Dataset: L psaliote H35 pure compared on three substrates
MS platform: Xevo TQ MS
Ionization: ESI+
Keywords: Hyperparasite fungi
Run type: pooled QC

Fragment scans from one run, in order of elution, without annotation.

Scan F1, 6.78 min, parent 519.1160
479.3102, 1000 | 281.0481, 543 | 480.3181, 521 | 238.1796, 390 | 207.0320, 195 | 223.0630, 188 | 481.3243, 166 | 282.0472, 128 | 299.0628, 101 | 208.0350, 89 |
282.0659, 86 | 341.0220, 68 | 224.0707, 64 | 239.1800, 60 | 226.0501, 57 | 311.2937, 55 | 207.0168, 54 | 184.0713, 51 | 326.9711, 45 | 415.0265, 44 |
283.0521, 42 | 86.1031, 42 | 433.3024, 37 | 207.1592, 34 | 450.1385, 34 | 378.3117, 33 | 147.0736, 32 | 447.1337, 32 | 100.1135, 31 | 101.1000, 31 |
477.3365, 29 | 481.2613, 28 | 477.2809, 27 | 281.1847, 26 | 479.4166, 26 | 486.3437, 26

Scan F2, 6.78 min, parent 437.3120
405.3157, 1000 | 253.1548, 446 | 409.2924, 442 | 409.3143, 441 | 213.1293, 249 | 435.3192, 241 | 351.2665, 232 | 168.0872, 213 | 392.3056, 204 | 411.3233, 204 |
363.2681, 199 | 418.3033, 193 | 284.1754, 182 | 406.3425, 182 | 241.1632, 171 | 249.1666, 168 | 421.3177, 154 | 253.1740, 151 | 305.2224, 151 | 350.2895, 143 |
355.1970, 143 | 386.3128, 143 | 205.1230, 140 | 251.1332, 140 | 257.1530, 134 | 339.2671, 134 | 327.2025, 132 | 176.1241, 129 | 373.2781, 129 | 421.3455, 129 |
399.3580, 123 | 273.2000, 118 | 314.1709, 118 | 225.1259, 115 | 377.2753, 112 | 397.3273, 111

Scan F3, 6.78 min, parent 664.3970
270.0738, 1000 | 271.0853, 94 | 377.3246, 78 | 271.0723, 50 | 250.0702, 38 | 289.0377, 27 | 272.0811, 23

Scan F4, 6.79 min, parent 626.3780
626.3823, 1000 | 377.3209, 427 | 250.0758, 408 | 378.3250, 281 | 251.1902, 157 | 250.0619, 137 | 253.1913, 135 | 567.1368, 130 | 187.1462, 94 | 199.1048, 91 |
470.2715, 88 | 293.2209, 85 | 131.0847, 83 | 251.0760, 83 | 313.2802, 80 | 326.2050, 77 | 349.2276, 70 | 177.1289, 67 | 206.0388, 66 | 213.1670, 62 |
349.2496, 61 | 370.3105, 61 | 588.1422, 59 | 190.0223, 57 | 350.2309, 57 | 355.0914, 57 | 184.1291, 54 | 518.3592, 53 | 234.0942, 53 | 281.0533, 52 |
351.2655, 52 | 145.0275, 47 | 341.2899, 47 | 225.1754, 46 | 297.2561, 46 | 427.1772, 46

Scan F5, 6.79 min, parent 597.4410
579.4383, 1000 | 580.4395, 441 | 319.2246, 167 | 567.4031, 127 | 220.0649, 97 | 567.4202, 56 | 302.2166, 42 | 301.2180, 38 | 190.0894, 36 | 265.1524, 33 |
590.2634, 27 | 491.4101, 26 | 568.4066, 26 | 567.3698, 25 | 470.2503, 24 | 205.1025, 24 | 294.3148, 23 | 553.4836, 23 | 320.2602, 22 | 396.3898, 22 |
581.3528, 21 | 259.1612, 20 | 566.3337, 20

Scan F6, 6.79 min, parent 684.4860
248.0913, 1000 | 666.6344, 807 | 642.4138, 336 | 282.2750, 227 | 377.3176, 135 | 667.6370, 126 | 684.4930, 124 | 667.4173, 118 | 81.0350, 115 | 300.2893, 114 |
310.0801, 98 | 668.4258, 98 | 311.2187, 96 | 372.2465, 94 | 384.4028, 94 | 666.4518, 90 | 172.0350, 87 | 249.1731, 85 | 393.3571, 84 | 667.6614, 83 |
308.1027, 79 | 261.0924, 77 | 623.6246, 75 | 293.2414, 73 | 666.4106, 72 | 113.0242, 69 | 173.1301, 69 | 595.3604, 69 | 395.3385, 69 | 203.1836, 66 |
426.3816, 63 | 481.3543, 61 | 395.3214, 60 | 427.2919, 60

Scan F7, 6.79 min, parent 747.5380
577.5370, 1000 | 708.4460, 846 | 237.1472, 778 | 586.3665, 764 | 576.5137, 693 | 575.5018, 677 | 706.4174, 676 | 577.5048, 655 | 642.1495, 636 | 339.1612, 596 |
399.2987, 548 | 277.1934, 541 | 195.1202, 494 | 706.5062, 494 | 406.1722, 480 | 87.0406, 474 | 237.1659, 453 | 716.3986, 447 | 711.5242, 440 | 705.3925, 413 |
706.7107, 406 | 632.2246, 399 | 474.2429, 392 | 709.6310, 392 | 628.4467, 386 | 564.3800, 379 | 209.1249, 372 | 459.2233, 372 | 687.3747, 372 | 498.3595, 365 |
709.4270, 365 | 308.1175, 352 | 512.3537, 352 | 617.4942, 352 | 655.4758, 345 | 697.5025, 338

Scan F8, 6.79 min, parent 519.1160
311.2964, 1000 | 477.3281, 973 | 281.0514, 918 | 478.3391, 680 | 479.3225, 562 | 479.3563, 538 | 223.0644, 432 | 238.1785, 413 | 479.2970, 376 | 415.0351, 369 |
283.2628, 359 | 429.0875, 351 | 207.0280, 288 | 341.0170, 272 | 207.0419, 207 | 480.3707, 174 | 256.1954, 165 | 481.3400, 140 | 282.0545, 135 | 221.0864, 131 |
407.1994, 130 | 73.0481, 123 | 430.0883, 123 | 240.0996, 121 | 433.2954, 119 | 359.0155, 114 | 517.3628, 114 | 339.2456, 105 | 461.3844, 100 | 400.9858, 94 |
432.2940, 94 | 493.1861, 93 | 401.9809, 93 | 480.3223, 91 | 344.9831, 90 | 149.0397, 84

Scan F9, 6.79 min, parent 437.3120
409.3101, 1000 | 437.3082, 857 | 407.2925, 777 | 391.2929, 482 | 392.2970, 446 | 133.0892, 374 | 405.3128, 330 | 209.1368, 325 | 365.2764, 319 | 205.1227, 310 |
420.3052, 298 | 390.3002, 265 | 251.1319, 262 | 251.1825, 247 | 263.1818, 244 | 281.1961, 224 | 257.1469, 223 | 213.1246, 208 | 237.1262, 208 | 131.0881, 199 |
282.2021, 199 | 419.2451, 196 | 189.0860, 193 | 293.2338, 184 | 378.2885, 184 | 399.3680, 184 | 396.3082, 184 | 97.0664, 178 | 246.1425, 172 | 406.2164, 172 |
289.0694, 169 | 408.3032, 164 | 321.2557, 163 | 381.2591, 157 | 406.2986, 157 | 165.0944, 151

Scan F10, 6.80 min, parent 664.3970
270.0747, 1000 | 271.0795, 182 | 377.3129, 146 | 372.0699, 109 | 626.3749, 108 | 250.0655, 105 | 293.2309, 66 | 265.2489, 61 | 648.6344, 55 | 645.5035, 37 |
238.1157, 34 | 625.4514, 31 | 265.1429, 30 | 327.0924, 29 | 622.3835, 29 | 647.4930, 29 | 333.2375, 29 | 356.1591, 28 | 366.2399, 28 | 79.0579, 28 |
616.4188, 27 | 337.2615, 26 | 474.9952, 26 | 624.3797, 26 | 227.1736, 26 | 296.1964, 24 | 227.1553, 23 | 455.2415, 23 | 223.0241, 23 | 389.2498, 23 |
250.0817, 23 | 283.2984, 22 | 429.0645, 22 | 632.3748, 22 | 313.2162, 21

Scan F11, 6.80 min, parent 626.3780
377.3207, 1000 | 250.0702, 752 | 378.3219, 364 | 626.3800, 236 | 253.1961, 124 | 251.0730, 123 | 350.7299, 91 | 608.4437, 88 | 251.1764, 76 | 333.2444, 69 |
371.1673, 66 | 187.1112, 60 | 593.3601, 60 | 415.2786, 58 | 335.2319, 57 | 504.2080, 56 | 318.1231, 51 | 335.1613, 50 | 346.1703, 48 | 349.2277, 47 |
293.2319, 46 | 313.2726, 46 | 265.1536, 45 | 597.4494, 45 | 133.0649, 44 | 287.1081, 44 | 352.2442, 44 | 155.0873, 43 | 143.0857, 43 | 288.1059, 42 |
350.2399, 41 | 415.2505, 41 | 125.1372, 40 | 243.1678, 39 | 329.1624, 39 | 579.4367, 39

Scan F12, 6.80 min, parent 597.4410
579.4368, 1000 | 319.2266, 429 | 580.4357, 361 | 580.4589, 299 | 320.2311, 202 | 301.2089, 119 | 567.4149, 96 | 311.1711, 86 | 220.0548, 85 | 293.1553, 77 |
402.9906, 72 | 143.0973, 66 | 343.1818, 64 | 557.3316, 63 | 557.3831, 57 | 415.2572, 55 | 265.1632, 55 | 265.1479, 48 | 578.3948, 46 | 190.0780, 42 |
321.2342, 42 | 320.2095, 42 | 157.0971, 41 | 294.1479, 41 | 342.1864, 40 | 133.0633, 38 | 195.1178, 38 | 251.1086, 38 | 553.2803, 38 | 179.0745, 37 |
514.3406, 37

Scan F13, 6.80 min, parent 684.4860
248.0903, 1000 | 666.6330, 743 | 667.6511, 458 | 645.4739, 435 | 665.4302, 324 | 310.0927, 258 | 642.4032, 227 | 637.4818, 150 | 642.4431, 149 | 300.2846, 137 |
630.6224, 122 | 375.2993, 121 | 282.2852, 120 | 316.2887, 92 | 377.3101, 89 | 645.4360, 87 | 377.3278, 87 | 665.6232, 86 | 157.1071, 84 | 666.9826, 82 |
482.3725, 81 | 297.2715, 79 | 526.3622, 78 | 638.4130, 77 | 571.4041, 75 | 626.4254, 75 | 668.6194, 74 | 159.1143, 73 | 347.2614, 72 | 266.1006, 69 |
618.5912, 68 | 541.1829, 67 | 251.1856, 66 | 327.9593, 66 | 383.3139, 66

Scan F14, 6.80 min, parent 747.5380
577.5107, 1000 | 614.3812, 639 | 576.5111, 531 | 312.0113, 449 | 505.1696, 321 | 126.0086, 312 | 165.0922, 256 | 410.2053, 256 | 705.4025, 249 | 578.5394, 246 |
196.1359, 239 | 705.4996, 223 | 452.2915, 216 | 575.5213, 215 | 184.0717, 213 | 203.1812, 200 | 600.4457, 200 | 337.2002, 199 | 474.3754, 187 | 187.0925, 184 |
352.0617, 184 | 377.3288, 180 | 382.1436, 180 | 480.2798, 180 | 153.0596, 177 | 438.3164, 174 | 497.3784, 174 | 371.0973, 170 | 730.4794, 170 | 171.0727, 167 |
370.1884, 161 | 583.3574, 161 | 223.1062, 157 | 654.4807, 154 | 280.0551, 148

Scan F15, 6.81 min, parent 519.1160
311.2937, 1000 | 477.3344, 753 | 281.0477, 406 | 283.2583, 232 | 341.0173, 223 | 478.3623, 178 | 481.3442, 149 | 479.3130, 147 | 479.3334, 108 | 429.0825, 104 |
147.0649, 75 | 460.9300, 70 | 517.3566, 66 | 402.9689, 64 | 446.3264, 55 | 326.9588, 55 | 225.0468, 53 | 207.0332, 52 | 221.0838, 51 | 415.0284, 50 |
325.2243, 47 | 479.3465, 46 | 282.0526, 46 | 184.0688, 46 | 124.1142, 45 | 489.3708, 44 | 480.3019, 43 | 284.2719, 41 | 478.3073, 41 | 238.1880, 41 |
512.7534, 39 | 283.2753, 38 | 149.0351, 37 | 480.3332, 35 | 256.1961, 34 | 241.1567, 34

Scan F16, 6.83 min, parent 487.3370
447.2892, 1000 | 377.1770, 810 | 400.9849, 613 | 377.1960, 416 | 433.2487, 293 | 401.9946, 249 | 448.2890, 239 | 449.3008, 218 | 402.9745, 182 | 378.1945, 176 |
284.1530, 175 | 160.0790, 167 | 384.9652, 131 | 408.7811, 123 | 231.1202, 115 | 401.9721, 112 | 263.0475, 103 | 206.1170, 91 | 449.3285, 91

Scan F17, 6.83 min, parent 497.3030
421.3049, 1000 | 465.2982, 653 | 89.0611, 354 | 441.2556, 250 | 466.3003, 182 | 177.1105, 162 | 443.2699, 154 | 480.3634, 152 | 442.2494, 142 | 481.3654, 96 |
391.3042, 89 | 422.3033, 87 | 133.0919, 81 | 467.3069, 74 | 283.1611, 63 | 284.1728, 62 | 423.3165, 61 | 482.3803, 60 | 237.1437, 59 | 283.1793, 56 |
236.1570, 56 | 373.2914, 55 | 455.2864, 54 | 160.0750, 49 | 236.1459, 44 | 457.3277, 42 | 121.0670, 40 | 398.3085, 39 | 322.1746, 37 | 372.1325, 37 |
171.1238, 35 | 133.0815, 35 | 422.3254, 34 | 402.2766, 31 | 467.2733, 31 | 177.1223, 31

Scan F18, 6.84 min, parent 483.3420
283.1745, 1000 | 443.2823, 665 | 221.1409, 617 | 89.0604, 609 | 409.2990, 508 | 451.3263, 475 | 191.0740, 461 | 191.0843, 410 | 358.2088, 399 | 198.1164, 379 |
229.1313, 363 | 133.0925, 332 | 151.0938, 318 | 218.1174, 290 | 439.3316, 262 | 220.1432, 250 | 174.0557, 246 | 249.1109, 246 | 90.0614, 242 | 179.1396, 234 |
445.2997, 208 | 454.3463, 201 | 239.1530, 193 | 469.3922, 185 | 445.3298, 181 | 373.3056, 173 | 439.3049, 165 | 443.3382, 161 | 133.0799, 160 | 199.1481, 149 |
207.0636, 149 | 225.1581, 145 | 265.1568, 145 | 312.0882, 145 | 390.2994, 145 | 177.1086, 141

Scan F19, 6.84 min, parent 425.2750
392.2990, 1000 | 164.1531, 703 | 246.1551, 485 | 393.3031, 471 | 314.1806, 422 | 163.1507, 410 | 409.3112, 403 | 398.3628, 365 | 267.1720, 359 | 195.1185, 337 |
409.2378, 334 | 247.0588, 328 | 384.3289, 328 | 283.1845, 322 | 161.0843, 303 | 165.0730, 268 | 374.2838, 268 | 158.1078, 265 | 309.2177, 258 | 407.2916, 258 |
120.0870, 236 | 387.1500, 236 | 177.0853, 227 | 368.3492, 227 | 190.1639, 224 | 366.2797, 222 | 323.0571, 221 | 314.2710, 217 | 341.2047, 214 | 386.3094, 205 |
161.1277, 202 | 392.3199, 201 | 247.1483, 199 | 302.1758, 199 | 391.3011, 199 | 341.0182, 197

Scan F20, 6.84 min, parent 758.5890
184.0724, 1000 | 758.5883, 90 | 185.0767, 51 | 86.0939, 51 | 125.0004, 42 | 345.2548, 28 | 671.5140, 25 | 126.0124, 20

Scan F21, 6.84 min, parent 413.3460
395.3711, 1000 | 326.9669, 892 | 396.3616, 612 | 217.1584, 514 | 284.1970, 460 | 109.0680, 430 | 297.2554, 384 | 410.8248, 381 | 135.1180, 332 | 344.9759, 332 |
255.2083, 329 | 292.1986, 320 | 231.1736, 301 | 163.1119, 283 | 327.9637, 262 | 177.0977, 253 | 143.0892, 250 | 311.2655, 237 | 256.1761, 222 | 187.1516, 219 |
109.1035, 213 | 395.3500, 209 | 328.9652, 204 | 229.1476, 198 | 216.1064, 192 | 117.0673, 189 | 241.1916, 187 | 233.1890, 183 | 159.1162, 180 | 299.2688, 177 |
73.0452, 174 | 396.1698, 174 | 185.1300, 170 | 205.1717, 170 | 385.3559, 170 | 173.0967, 164

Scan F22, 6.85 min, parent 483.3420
443.2706, 1000 | 483.3435, 998 | 133.0914, 575 | 283.1823, 380 | 445.3083, 350 | 191.0818, 290 | 174.0934, 275 | 263.1366, 270 | 89.0604, 224 | 245.1353, 207 |
195.1242, 197 | 253.1530, 183 | 200.1305, 179 | 141.0710, 174 | 174.0505, 164 | 257.1564, 149 | 358.2193, 146 | 445.2814, 144 | 397.1146, 136 | 444.2702, 136 |
387.2070, 134 | 239.2408, 131 | 446.3070, 128 | 181.0948, 126 | 239.1518, 123 | 344.9732, 121 | 341.0178, 118 | 244.1318, 113 | 133.0819, 109 | 173.0912, 108 |
312.2335, 108 | 451.3127, 105 | 226.0927, 98 | 328.2084, 98 | 335.2672, 98 | 259.1336, 96

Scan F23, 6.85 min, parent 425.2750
212.1515, 1000 | 95.0841, 985 | 107.0868, 801 | 353.2413, 699 | 407.2906, 693 | 209.1360, 589 | 387.2076, 565 | 408.3676, 554 | 167.0690, 524 | 392.2953, 501 |
339.2298, 497 | 331.1494, 489 | 392.3152, 452 | 341.0137, 450 | 354.2414, 444 | 196.1728, 424 | 330.2479, 424 | 250.1687, 412 | 169.0919, 397 | 353.2595, 395 |
312.2312, 389 | 409.3046, 358 | 82.0748, 351 | 79.0558, 343 | 164.9853, 339 | 393.2902, 331 | 83.0502, 316 | 280.2025, 312 | 233.1141, 304 | 217.1951, 300 |
195.1202, 296 | 397.3252, 293 | 147.1118, 281 | 135.1219, 277 | 255.1710, 270 | 365.2986, 266

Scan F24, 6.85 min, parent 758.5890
184.0737, 1000 | 86.0972, 74 | 185.0782, 65 | 758.5947, 49 | 377.3249, 43 | 281.0553, 39 | 345.2530, 31 | 124.9951, 23 | 125.0036, 21

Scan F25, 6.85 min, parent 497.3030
443.2704, 1000 | 444.2743, 282 | 387.2070, 88 | 455.3102, 42 | 133.0848, 36 | 388.2125, 27 | 480.3663, 23

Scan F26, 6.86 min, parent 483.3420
443.2670, 1000 | 444.2722, 640 | 89.0625, 627 | 133.0878, 301 | 387.2089, 288 | 373.6982, 267 | 174.0937, 220 | 191.0757, 194 | 175.0983, 155 | 415.0345, 142 |
445.3112, 138 | 283.1793, 130 | 185.1339, 114 | 320.1924, 114 | 111.1216, 109 | 477.8842, 105 | 177.1146, 104 | 160.0761, 102 | 192.0751, 88 | 224.1286, 84 |
332.1640, 84 | 441.2921, 84 | 446.3196, 83 | 239.1559, 81 | 442.2942, 79 | 174.0517, 76 | 262.0246, 76 | 426.3015, 76 | 432.9961, 76 | 450.1461, 76 |
313.1667, 74 | 328.9556, 74 | 251.1445, 72 | 394.3232, 72 | 246.1151, 70 | 453.3222, 67

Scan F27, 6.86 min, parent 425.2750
392.2883, 1000 | 167.0751, 953 | 341.0114, 864 | 187.1470, 854 | 387.2008, 842 | 410.3155, 796 | 407.2911, 756 | 147.0644, 709 | 374.2788, 698 | 145.1042, 679 |
195.1712, 629 | 356.0990, 606 | 83.0874, 587 | 121.1002, 583 | 135.1213, 577 | 341.0286, 566 | 119.0858, 565 | 230.1614, 536 | 255.1394, 536 | 406.3050, 507 |
269.2305, 502 | 211.1448, 496 | 375.2968, 490 | 267.0526, 484 | 271.9939, 456 | 109.0993, 415 | 388.2163, 415 | 237.1629, 413 | 209.1356, 392 | 408.3611, 386 |
243.1386, 375 | 302.1768, 369 | 151.0793, 352 | 203.1916, 352 | 224.1594, 352 | 215.0846, 346

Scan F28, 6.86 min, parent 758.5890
184.0740, 1000 | 758.5795, 260 | 124.9991, 53 | 86.0944, 50 | 185.0766, 39

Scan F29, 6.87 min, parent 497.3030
443.2723, 1000 | 444.2757, 297 | 387.2090, 153 | 459.3223, 39 | 133.0882, 24 | 283.1761, 22 | 388.2123, 20

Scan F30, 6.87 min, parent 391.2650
267.1745, 1000 | 268.1798, 404 | 266.1668, 290 | 227.1464, 269 | 163.1495, 127 | 373.2892, 119 | 321.2191, 114 | 307.2074, 84 | 199.1123, 77 | 269.1842, 77 |
265.1588, 77 | 228.1476, 72 | 281.1900, 70 | 280.1866, 68 | 81.0700, 68 | 375.3021, 67 | 173.0944, 66 | 253.1586, 66 | 322.2222, 63 | 279.1720, 53 |
183.1187, 52 | 229.1635, 52 | 237.1663, 51 | 241.1540, 49 | 239.1431, 48 | 249.1631, 48 | 211.1465, 47 | 213.1270, 44 | 335.2378, 43 | 107.0864, 41 |
171.0815, 39 | 135.1174, 38 | 293.2247, 37 | 335.2734, 35 | 199.1573, 34 | 291.2102, 33

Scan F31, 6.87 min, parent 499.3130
443.2703, 1000 | 444.2739, 259 | 387.2065, 154 | 459.3219, 47 | 445.2810, 46 | 236.1510, 37 | 480.3760, 25

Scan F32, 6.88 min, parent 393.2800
268.1794, 1000 | 267.1718, 452 | 269.1837, 226 | 227.1404, 141 | 322.2201, 133 | 375.2952, 86 | 228.1509, 82 | 308.2054, 77 | 266.1662, 76 | 280.1760, 72 |
310.2131, 69 | 229.1532, 68 | 374.2983, 66 | 121.1059, 65 | 281.1818, 64 | 164.1565, 61 | 173.0945, 59 | 322.2346, 59 | 163.1502, 57 | 230.1643, 55 |
269.1997, 54 | 309.2148, 53 | 249.1684, 52 | 151.1525, 48 | 135.1227, 46 | 241.1604, 46 | 253.1572, 46 | 251.1834, 45 | 223.1457, 45 | 242.1619, 42 |
133.0996, 42 | 375.3172, 42 | 323.2330, 41 | 336.2701, 40 | 161.0936, 39 | 282.1928, 39

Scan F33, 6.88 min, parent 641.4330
641.4384, 1000 | 248.0931, 893 | 378.3269, 83 | 249.0952, 70 | 266.1006, 68 | 377.3228, 59 | 300.2800, 47 | 287.2018, 45 | 386.2233, 44 | 608.4387, 42 |
147.0226, 42 | 535.9665, 39 | 376.3033, 37 | 81.0727, 31 | 395.3353, 31 | 288.2099, 28 | 402.9646, 28 | 250.0965, 27 | 229.1649, 26 | 610.2202, 26 |
169.0981, 26 | 265.0613, 25 | 534.9867, 25 | 536.9638, 24 | 171.0768, 24 | 603.4494, 24 | 387.2295, 23 | 387.3108, 23 | 473.2441, 23 | 537.9598, 21 |
568.3985, 21 | 326.2136, 21 | 447.3116, 21 | 493.3080, 21 | 69.0672, 21 | 249.1352, 20

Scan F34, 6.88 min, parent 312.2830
109.1013, 1000 | 279.2350, 974 | 223.0164, 882 | 283.1832, 789 | 294.2523, 654 | 201.0938, 615 | 105.0698, 578 | 293.2162, 572 | 93.0724, 559 | 191.1433, 534 |
262.2277, 528 | 273.1192, 429 | 287.1614, 398 | 139.0441, 385 | 173.1293, 385 | 296.1732, 359 | 135.1104, 348 | 195.1166, 348 | 251.2412, 348 | 294.1660, 342 |
295.2441, 342 | 271.2726, 336 | 115.9696, 329 | 273.1679, 329 | 136.1234, 323 | 296.1525, 323 | 279.2188, 319 | 269.9831, 315 | 257.2015, 311 | 277.1528, 311 |
281.1705, 305 | 207.0387, 298 | 148.0883, 292 | 183.1154, 286 | 189.1189, 286 | 167.1049, 280

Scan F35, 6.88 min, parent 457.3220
415.3179, 1000 | 416.3219, 426 | 417.3244, 45 | 425.3165, 44 | 415.3845, 38 | 442.8901, 31 | 416.2930, 26 | 79.0611, 25 | 230.2362, 25 | 177.1112, 24 |
218.0936, 21 | 367.3305, 21 | 180.1713, 20

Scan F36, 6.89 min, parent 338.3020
281.0507, 1000 | 303.3079, 844 | 301.0817, 673 | 298.0875, 577 | 321.3181, 458 | 236.2079, 309 | 282.0521, 260 | 171.1713, 247 | 301.0697, 240 | 297.0813, 204 |
114.0873, 204 | 223.1800, 204 | 196.1773, 202 | 149.1302, 186 | 97.1026, 176 | 323.2043, 169 | 261.2477, 148 | 153.1230, 145 | 283.0527, 144 | 177.1671, 142 |
299.0883, 142 | 197.1325, 140 | 67.0562, 134 | 292.1735, 131 | 191.1853, 130 | 99.0841, 128 | 241.2369, 126 | 124.1183, 116 | 142.1292, 116 | 294.1385, 111 |
226.2130, 109 | 253.0719, 109 | 265.0207, 107 | 237.2198, 103 | 266.2508, 101 | 163.1546, 100

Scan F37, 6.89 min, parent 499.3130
443.2701, 1000 | 444.2731, 217 | 387.2121, 167 | 373.2960, 112 | 236.1463, 75 | 480.3678, 66 | 373.2751, 57 | 391.3004, 52 | 183.1133, 44 | 248.1562, 43 |
461.3060, 42 | 191.0850, 37 | 171.1191, 37 | 388.2114, 37 | 265.1620, 34 | 239.1429, 32 | 211.1523, 32 | 175.0607, 30 | 244.1119, 28 | 337.2807, 28 |
152.1545, 27 | 410.3328, 27 | 326.9580, 27 | 227.1456, 26 | 374.2899, 23 | 341.0053, 23 | 206.1454, 23 | 445.2819, 23 | 459.3295, 23 | 416.8422, 22 |
147.0660, 21 | 266.1641, 21 | 233.1313, 21 | 214.1680, 20 | 397.3185, 20

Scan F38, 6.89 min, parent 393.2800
268.1771, 1000 | 267.1724, 717 | 228.1492, 220 | 266.1646, 178 | 322.2238, 171 | 281.1861, 126 | 271.1697, 125 | 163.1523, 118 | 374.2893, 116 | 269.1840, 116 |
227.1435, 109 | 280.1773, 103 | 164.1493, 99 | 308.2078, 89 | 282.1947, 88 | 304.2176, 77 | 230.1612, 63 | 252.1488, 61 | 229.1534, 56 | 174.0984, 54 |
210.1379, 53 | 213.1296, 48 | 240.1507, 46 | 173.0946, 43 | 200.1147, 43 | 177.1642, 42 | 107.0813, 41 | 254.1678, 40 | 211.1513, 40 | 323.2370, 40 |
279.1766, 39 | 241.1540, 39

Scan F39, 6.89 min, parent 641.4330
248.0911, 1000 | 377.3228, 141 | 300.2945, 127 | 580.4366, 84 | 459.2809, 71 | 289.2069, 61 | 473.3747, 58 | 485.1617, 56 | 221.0847, 49 | 288.2119, 45 |
309.1894, 45 | 447.3439, 45 | 570.3641, 44 | 249.0934, 43 | 622.4691, 42 | 639.4623, 41 | 248.2375, 37 | 597.3785, 36 | 237.0900, 36 | 113.0988, 35 |
138.0175, 34 | 259.2172, 33 | 365.2794, 33 | 395.3321, 32 | 578.3896, 32 | 310.1979, 31 | 313.2243, 31 | 266.1095, 31 | 623.6214, 31 | 261.1674, 30 |
437.2704, 30 | 82.0728, 29 | 135.0803, 29 | 149.0421, 29 | 207.0496, 29 | 475.2925, 29

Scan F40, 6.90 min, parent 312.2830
279.2338, 1000 | 133.0707, 922 | 124.1177, 852 | 159.0781, 852 | 271.1725, 684 | 230.1426, 557 | 166.1004, 545 | 159.1168, 528 | 229.1933, 522 | 280.2415, 510 |
149.0943, 458 | 256.2679, 429 | 145.1115, 423 | 173.1359, 417 | 270.0737, 400 | 163.1164, 383 | 253.1964, 383 | 310.6915, 365 | 118.1283, 336 | 188.0684, 336 |
207.0384, 325 | 301.0173, 325 | 105.0679, 307 | 209.0318, 302 | 287.0161, 302 | 81.0714, 296 | 270.0501, 278 | 178.1029, 272 | 193.0217, 267 | 179.1533, 261 |
272.1719, 244 | 293.1609, 244 | 281.1960, 220
